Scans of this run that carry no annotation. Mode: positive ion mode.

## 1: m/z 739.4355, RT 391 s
[peak 81.0383 3; peak 89.0075 2; peak 95.0554 1; peak 106.0373 8; peak 123.0917 2; peak 135.0303 10; peak 136.0330 2; peak 184.0525 5; peak 207.0729 6; peak 209.0899 23; peak 210.0929 5; peak 223.0932 5; peak 224.1012 5; peak 263.2218 3; peak 277.1999 2; peak 305.1899 4; peak 306.2689 2; peak 328.1211 29; peak 329.1240 5; peak 337.2637 4; peak 354.1263 11; peak 355.1322 7; peak 356.1358 2; peak 360.1129 5; peak 461.1963 3; peak 467.3672 3; peak 474.3708 2; peak 501.3366 3; peak 597.4882 5; peak 598.4874 3; peak 599.5036 35; peak 600.5057 13; peak 601.5110 3; peak 736.6095 3; peak 737.4214 4; peak 739.4345 100]

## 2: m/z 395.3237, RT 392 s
[peak 69.0366 12; peak 81.0391 13; peak 83.0542 15; peak 95.0564 8; peak 107.0573 10; peak 121.0745 10; peak 143.0616 10; peak 145.0771 14; peak 147.0937 9; peak 155.0624 9; peak 157.0779 32; peak 159.0932 18; peak 161.1099 11; peak 169.0795 10; peak 171.0959 14; peak 173.1113 10; peak 183.0978 17; peak 185.1118 13; peak 195.0981 12; peak 197.1141 20; peak 199.1292 20; peak 209.1141 16; peak 211.1298 25; peak 213.1475 14; peak 223.1317 19; peak 225.1464 16; peak 235.1328 17; peak 249.1486 49; peak 250.1553 36; peak 251.1642 32; peak 253.1801 13; peak 269.1756 10; peak 375.2963 100; peak 376.3002 31; peak 377.3094 19; peak 395.3267 9]

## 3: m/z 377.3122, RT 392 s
[peak 69.0364 4; peak 81.0389 3; peak 93.0407 4; peak 95.0557 5; peak 107.0575 8; peak 121.0765 4; peak 135.0920 3; peak 142.0526 8; peak 149.1097 11; peak 155.0616 4; peak 157.0786 100; peak 158.0816 14; peak 159.0940 58; peak 160.0983 5; peak 163.1272 5; peak 171.0957 9; peak 173.1106 3; peak 181.0814 4; peak 183.0956 7; peak 185.1126 4; peak 195.0978 5; peak 197.1131 9; peak 199.1275 3; peak 209.1130 5; peak 211.1293 6; peak 223.1322 4; peak 225.1474 5; peak 235.1335 6; peak 237.1456 4; peak 249.1479 19; peak 250.1567 16; peak 251.1636 9; peak 252.1689 4; peak 253.1808 6; peak 375.2961 30; peak 377.3113 68]

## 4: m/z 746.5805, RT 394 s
[peak 109.0730 10; peak 135.0924 11; peak 175.1273 7; peak 184.0518 18; peak 259.2296 12; peak 263.2222 11; peak 272.2465 19; peak 276.2557 13; peak 277.2012 13; peak 277.2423 10; peak 282.2677 7; peak 292.2517 13; peak 293.2542 7; peak 294.2683 19; peak 310.2589 7; peak 319.2137 12; peak 337.2637 15; peak 351.2437 8; peak 491.3676 35; peak 492.3705 9; peak 531.4005 34; peak 532.4066 14; peak 548.5036 19; peak 561.4866 43; peak 562.4880 18; peak 566.5096 22; peak 567.5160 9; peak 603.5342 14; peak 604.5392 7; peak 613.4813 26; peak 614.4915 13; peak 631.4935 11; peak 635.4631 14; peak 653.4763 100; peak 654.4772 12; peak 743.4492 8]

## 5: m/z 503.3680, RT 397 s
[peak 94.0350 1; peak 95.0571 1; peak 101.0319 1; peak 105.0397 1; peak 106.0330 1; peak 107.0214 1; peak 107.0549 1; peak 118.0407 1; peak 120.0548 1; peak 123.0155 1; peak 135.0896 1; peak 137.0311 1; peak 140.0402 1; peak 168.0576 1; peak 173.0763 1; peak 184.0486 1; peak 195.0789 1; peak 197.0569 1; peak 205.1415 1; peak 209.0936 1; peak 213.1393 1; peak 217.1422 1; peak 221.0911 1; peak 223.1073 3; peak 226.0793 1; peak 229.1515 1; peak 261.0869 1; peak 307.0979 1; peak 457.2264 1; peak 485.4075 1; peak 500.3406 1; peak 501.3492 14; peak 503.3660 100]

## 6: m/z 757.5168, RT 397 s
[peak 81.0378 3; peak 95.0550 6; peak 109.0733 6; peak 121.0742 3; peak 123.0916 4; peak 135.0922 3; peak 137.1081 4; peak 147.0927 3; peak 151.1252 3; peak 154.9862 4; peak 163.1266 3; peak 163.9861 5; peak 184.0526 62; peak 185.0577 3; peak 245.2100 5; peak 263.2225 11; peak 277.2071 6; peak 337.2635 22; peak 338.2681 6; peak 573.4875 10; peak 574.4883 7; peak 575.5005 8; peak 595.4676 4; peak 597.4873 8; peak 598.4923 3; peak 599.5016 100; peak 600.5052 41; peak 601.5093 10; peak 613.4823 39; peak 614.4847 18; peak 615.4969 7; peak 671.5161 4; peak 736.4943 3; peak 742.5372 4; peak 754.5042 6; peak 755.5120 3]

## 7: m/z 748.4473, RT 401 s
[peak 118.0288 2; peak 120.0544 9; peak 184.0536 2; peak 195.0717 5; peak 209.0895 3; peak 222.0857 100; peak 223.0888 15; peak 224.0998 5; peak 234.0861 6; peak 235.0959 5; peak 339.1510 3; peak 341.1659 8; peak 396.2841 3; peak 398.2982 7; peak 399.3022 2; peak 514.3396 3; peak 515.3493 3; peak 561.4854 4; peak 619.4005 71; peak 620.4040 29; peak 621.4066 6; peak 651.4648 4; peak 652.4630 3; peak 653.4788 5]

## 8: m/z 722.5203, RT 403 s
[peak 120.9401 1; peak 263.2234 1; peak 457.2284 1; peak 561.4797 1; peak 576.5069 1; peak 577.5084 1; peak 578.5118 4; peak 579.5121 1; peak 599.5014 4; peak 600.5047 2; peak 601.5135 1; peak 605.4535 1; peak 621.4863 4; peak 622.4886 2; peak 623.4841 1; peak 703.4269 1; peak 719.4631 2; peak 720.4699 1; peak 722.5201 100]

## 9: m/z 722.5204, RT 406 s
[peak 81.0386 6; peak 83.0539 6; peak 95.0556 11; peak 109.0726 12; peak 120.9385 25; peak 132.0769 5; peak 135.0906 5; peak 137.1072 10; peak 149.1108 9; peak 151.1248 5; peak 240.2235 6; peak 263.2220 10; peak 264.2295 6; peak 276.2548 8; peak 337.2643 8; peak 439.2108 9; peak 457.2254 7; peak 561.4840 16; peak 562.4969 5; peak 576.5045 32; peak 577.5074 49; peak 578.5111 100; peak 579.5118 15; peak 583.4685 8; peak 599.5029 70; peak 600.5021 31; peak 605.4552 13; peak 621.4844 80; peak 622.4899 39; peak 623.4961 15; peak 629.4777 5; peak 703.4311 8; peak 704.4362 5; peak 719.4643 38; peak 720.4686 21; peak 722.5197 64]

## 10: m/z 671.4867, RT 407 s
[peak 81.0378 2; peak 95.0554 1; peak 105.0406 1; peak 109.0710 1; peak 121.0736 1; peak 122.0666 1; peak 133.0789 1; peak 135.0948 1; peak 139.0906 1; peak 159.0971 1; peak 175.1252 1; peak 209.0553 1; peak 245.2100 1; peak 271.2255 1; peak 317.1985 1; peak 327.1512 1; peak 333.1899 1; peak 335.2091 11; peak 336.2094 1; peak 337.2616 2; peak 361.1442 1; peak 373.2247 1; peak 375.2447 2; peak 391.2416 3; peak 515.4482 1; peak 516.4476 1; peak 559.4700 1; peak 571.4712 11; peak 572.4745 4; peak 573.4783 2; peak 575.4689 3; peak 576.5070 1; peak 668.4673 3; peak 669.3860 2; peak 669.4704 16; peak 671.4862 100]

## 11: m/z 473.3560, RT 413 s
[peak 101.0296 3; peak 123.0540 8; peak 125.0706 3; peak 135.0282 4; peak 139.0482 4; peak 167.0498 3; peak 169.0720 2; peak 173.1080 2; peak 223.0697 7; peak 225.0840 3; peak 267.1514 3; peak 323.1863 3; peak 328.1194 9; peak 339.1808 7; peak 387.2306 3; peak 431.2857 14; peak 432.2954 6; peak 456.3929 2; peak 471.3389 10; peak 473.3557 100]

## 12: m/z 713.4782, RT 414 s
[peak 95.0559 5; peak 109.0735 4; peak 123.0903 4; peak 133.0759 3; peak 135.0918 3; peak 147.0931 3; peak 239.2209 5; peak 245.2106 5; peak 247.2258 3; peak 258.2279 15; peak 259.2283 16; peak 262.2390 25; peak 263.2263 6; peak 272.2455 4; peak 276.2555 82; peak 277.2583 16; peak 294.2671 8; peak 296.2466 3; peak 306.2673 4; peak 313.2634 3; peak 324.2787 4; peak 336.2796 3; peak 337.2647 3; peak 354.2913 11; peak 368.3074 3; peak 504.4742 4; peak 516.4741 30; peak 517.4780 11; peak 518.4885 8; peak 534.4850 20; peak 535.4887 7; peak 575.5021 100; peak 576.5055 29; peak 577.5081 3; peak 696.5419 11; peak 697.5454 4]

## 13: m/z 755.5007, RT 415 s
[peak 81.0386 3; peak 95.0563 4; peak 109.0729 4; peak 121.0749 4; peak 123.0912 4; peak 135.0922 5; peak 147.0927 2; peak 149.1080 3; peak 154.9884 3; peak 161.1097 3; peak 163.1258 4; peak 175.1300 3; peak 184.0532 100; peak 185.0562 5; peak 233.2107 3; peak 243.1934 6; peak 245.2115 3; peak 261.2071 21; peak 262.2113 3; peak 263.2227 9; peak 276.2558 5; peak 317.2378 12; peak 318.2383 3; peak 335.2476 5; peak 337.2647 18; peak 338.2681 4; peak 379.2765 9; peak 516.4744 3; peak 575.5013 9; peak 597.4867 70; peak 598.4905 30; peak 599.5004 17; peak 600.5043 5; peak 615.4992 2; peak 752.5087 6; peak 753.5100 4]

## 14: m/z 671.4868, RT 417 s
[peak 271.2278 1; peak 335.2099 8; peak 336.2131 2; peak 337.2193 1; peak 337.2646 1; peak 391.2373 3; peak 392.2427 1; peak 531.3639 1; peak 557.3771 1; peak 571.3977 1; peak 571.4660 1; peak 575.4685 1; peak 669.4744 2; peak 671.4873 100]

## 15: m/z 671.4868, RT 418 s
[peak 333.1919 1; peak 335.2087 7; peak 336.2131 1; peak 337.2238 1; peak 337.2621 1; peak 338.2693 1; peak 391.2383 4; peak 392.2403 1; peak 531.3599 1; peak 532.3644 1; peak 557.3810 1; peak 558.3812 1; peak 571.3953 1; peak 575.4911 1; peak 651.4572 2; peak 652.4603 1; peak 653.4750 1; peak 668.4479 1; peak 669.4143 1; peak 669.4756 4; peak 671.4860 100]

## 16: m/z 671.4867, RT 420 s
[peak 104.0437 1; peak 104.0780 1; peak 105.0404 1; peak 133.0746 1; peak 135.0901 1; peak 141.0663 1; peak 147.0931 1; peak 277.2054 1; peak 278.2088 1; peak 287.2201 1; peak 315.1789 1; peak 333.1917 2; peak 335.2099 6; peak 337.2264 1; peak 337.2633 2; peak 359.2434 1; peak 391.2382 6; peak 392.2435 1; peak 393.2487 2; peak 487.3386 2; peak 488.3364 1; peak 531.3649 2; peak 559.4817 1; peak 571.4759 2; peak 573.4769 1; peak 575.4564 1; peak 575.5022 2; peak 651.4601 14; peak 652.4664 7; peak 653.4656 2; peak 668.4674 1; peak 669.4698 34; peak 671.4864 100]

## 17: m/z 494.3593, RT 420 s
[peak 98.9582 4; peak 105.0411 6; peak 122.0708 4; peak 133.0762 3; peak 154.9887 9; peak 211.1119 11; peak 216.0841 3; peak 236.1299 2; peak 245.2126 3; peak 260.1136 3; peak 263.2214 3; peak 337.2635 9; peak 338.2687 2; peak 357.1972 3; peak 370.2234 2; peak 406.3042 19; peak 407.3078 3; peak 424.2751 4; peak 476.3470 6; peak 491.3658 100; peak 492.2752 2; peak 492.3066 3; peak 492.3694 58; peak 494.3602 30]

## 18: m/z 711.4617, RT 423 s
[peak 93.0392 3; peak 95.0554 6; peak 99.0508 4; peak 107.0572 3; peak 109.0726 5; peak 121.0736 6; peak 123.0903 4; peak 135.0928 5; peak 137.1095 3; peak 147.0930 4; peak 149.1094 4; peak 151.0870 3; peak 161.1102 9; peak 163.1259 3; peak 179.1225 18; peak 239.2195 5; peak 261.2063 3; peak 263.2222 9; peak 276.2568 6; peak 277.2040 30; peak 278.2072 7; peak 295.2142 5; peak 306.2672 4; peak 313.2648 3; peak 337.2629 14; peak 351.2438 6; peak 571.4721 13; peak 572.4734 3; peak 575.5025 100; peak 576.5073 3; peak 597.4860 9; peak 599.5039 7; peak 611.4686 4; peak 613.4815 57; peak 614.4850 25; peak 615.4927 6]

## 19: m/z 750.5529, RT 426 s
[peak 750.5524 100]

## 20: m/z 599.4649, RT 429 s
[peak 93.0414 1; peak 105.0413 26; peak 106.0442 2; peak 109.0723 2; peak 111.0541 1; peak 118.0594 1; peak 121.0751 2; peak 122.0705 21; peak 123.0739 2; peak 124.0600 3; peak 125.1058 1; peak 127.0951 1; peak 131.0619 1; peak 135.0925 1; peak 149.1098 1; peak 161.1070 1; peak 163.1271 1; peak 243.1909 1; peak 263.2188 2; peak 282.2663 2; peak 287.2314 1; peak 299.1913 1; peak 313.2787 1; peak 317.1974 8; peak 318.1950 2; peak 319.2142 17; peak 320.2197 3; peak 353.1508 1; peak 371.2126 1; peak 377.3118 8; peak 378.3161 3; peak 596.4404 2; peak 597.2814 1; peak 597.3497 1; peak 597.4502 5; peak 599.4631 100]

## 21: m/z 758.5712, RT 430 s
[peak 95.0556 3; peak 109.0732 2; peak 183.0319 5; peak 184.0533 100; peak 185.0568 5; peak 239.2198 2; peak 263.2213 7; peak 337.2643 5; peak 575.5031 36; peak 576.5049 11; peak 597.4895 3; peak 599.5047 18; peak 600.5048 8; peak 601.5142 4; peak 614.4836 2; peak 615.4974 12; peak 616.5034 5; peak 617.5075 2; peak 755.4194 3; peak 756.4353 2; peak 758.5709 7]

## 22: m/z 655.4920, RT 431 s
[peak 264.2552 3; peak 282.2661 6; peak 283.2689 1; peak 300.2781 2; peak 317.1985 4; peak 319.2139 4; peak 337.2613 3; peak 373.2284 2; peak 375.2428 2; peak 376.2423 1; peak 620.6000 2; peak 638.6077 6; peak 639.6069 2; peak 653.4763 52; peak 655.4910 100]

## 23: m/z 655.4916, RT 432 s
[peak 261.2090 1; peak 264.2552 2; peak 282.2662 4; peak 300.2788 2; peak 317.1993 3; peak 318.2015 1; peak 319.2133 3; peak 320.2151 1; peak 337.2663 2; peak 338.2679 1; peak 373.2301 1; peak 375.2446 1; peak 621.4465 1; peak 638.6122 3; peak 639.6155 1; peak 653.4758 22; peak 655.4917 100]

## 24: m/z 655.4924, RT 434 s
[peak 264.2534 1; peak 282.2670 2; peak 300.2778 1; peak 301.2027 1; peak 317.1970 1; peak 319.2138 4; peak 320.2162 1; peak 337.2649 2; peak 359.2487 1; peak 375.2409 2; peak 638.6082 1; peak 639.6078 1; peak 653.4749 15; peak 655.4915 100]

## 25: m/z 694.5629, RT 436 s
[peak 81.0376 5; peak 93.0404 4; peak 95.0558 5; peak 109.0730 10; peak 119.0586 6; peak 120.9395 17; peak 121.0770 6; peak 123.0900 6; peak 133.0749 4; peak 135.0910 8; peak 137.1068 4; peak 147.0937 4; peak 149.1089 7; peak 163.1260 6; peak 239.2188 6; peak 243.1947 9; peak 259.1887 3; peak 261.2060 16; peak 263.2212 10; peak 277.2054 3; peak 317.2369 3; peak 335.2470 22; peak 336.2515 3; peak 337.2631 39; peak 338.2705 6; peak 339.2715 3; peak 575.5031 74; peak 576.5045 39; peak 577.5052 7; peak 597.4844 100; peak 598.4885 34; peak 599.4961 24; peak 600.5030 4; peak 615.4937 11; peak 616.5012 5; peak 679.4886 4]

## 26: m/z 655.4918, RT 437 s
[peak 122.0707 1; peak 252.2532 2; peak 264.2549 4; peak 265.2428 2; peak 282.2664 12; peak 283.2697 2; peak 300.2768 4; peak 310.2997 1; peak 317.1983 3; peak 319.2132 5; peak 320.2170 1; peak 337.2640 2; peak 356.3415 1; peak 373.2261 2; peak 375.2435 4; peak 620.5953 2; peak 638.6075 9; peak 639.6124 3; peak 653.4758 45; peak 655.4915 100]

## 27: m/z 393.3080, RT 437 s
[peak 69.0363 4; peak 83.0549 3; peak 95.0568 3; peak 109.0753 3; peak 121.0749 2; peak 155.0638 3; peak 157.0777 4; peak 171.0595 2; peak 171.0928 2; peak 173.0738 13; peak 174.0794 3; peak 183.0979 6; peak 195.1008 3; peak 197.1142 4; peak 199.0931 6; peak 209.1168 3; peak 211.1314 4; peak 214.1171 5; peak 215.1264 4; peak 224.1386 6; peak 227.1266 5; peak 241.1422 5; peak 249.1477 3; peak 253.1426 22; peak 254.1485 2; peak 255.1530 2; peak 267.1608 10; peak 268.1687 100; peak 269.1725 27; peak 393.3073 58]

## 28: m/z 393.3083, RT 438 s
[peak 69.0368 3; peak 109.0734 4; peak 145.0780 2; peak 155.0627 3; peak 157.0792 2; peak 171.0938 3; peak 173.0749 4; peak 183.0973 5; peak 195.0978 3; peak 197.1132 4; peak 199.0924 3; peak 209.1140 2; peak 211.1307 5; peak 214.1178 4; peak 215.1256 4; peak 223.1315 3; peak 224.1385 6; peak 225.1473 2; peak 227.1259 3; peak 241.1426 5; peak 253.1436 16; peak 254.1478 3; peak 267.1603 6; peak 268.1681 100; peak 269.1733 21; peak 270.1740 3; peak 393.3072 59]

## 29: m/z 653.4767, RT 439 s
[peak 135.0920 1; peak 261.2085 1; peak 264.2538 2; peak 265.2413 2; peak 282.2658 6; peak 283.2704 1; peak 300.2763 3; peak 317.1986 7; peak 318.1998 1; peak 319.2114 2; peak 335.2473 1; peak 337.2663 2; peak 338.2624 1; peak 356.3409 1; peak 373.2268 4; peak 374.2338 1; peak 620.5997 1; peak 621.5961 1; peak 638.6084 4; peak 639.6113 1; peak 651.4592 1; peak 653.4756 100]

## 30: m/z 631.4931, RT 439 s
[peak 81.0404 4; peak 93.0406 4; peak 95.0576 4; peak 97.0710 3; peak 99.0507 7; peak 107.0588 4; peak 109.0762 3; peak 121.0736 8; peak 133.0748 4; peak 135.0950 8; peak 147.0922 4; peak 149.1066 4; peak 151.0890 8; peak 161.1104 10; peak 163.0886 3; peak 164.0954 3; peak 167.0837 3; peak 179.1219 29; peak 180.1268 4; peak 241.1768 4; peak 259.1915 4; peak 277.2031 38; peak 278.2051 8; peak 293.1989 12; peak 295.2118 4; peak 337.2645 28; peak 338.2667 6; peak 349.2260 12; peak 351.2448 21; peak 352.2448 4; peak 613.4823 23; peak 614.4814 13; peak 615.4970 4; peak 628.4581 5; peak 629.4734 100; peak 631.4849 23]

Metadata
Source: Agaricus semotus
Instrument: impact HD
Sample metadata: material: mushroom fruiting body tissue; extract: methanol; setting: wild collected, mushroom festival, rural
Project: Mount Pisgah Mushrooms 2019 Samples
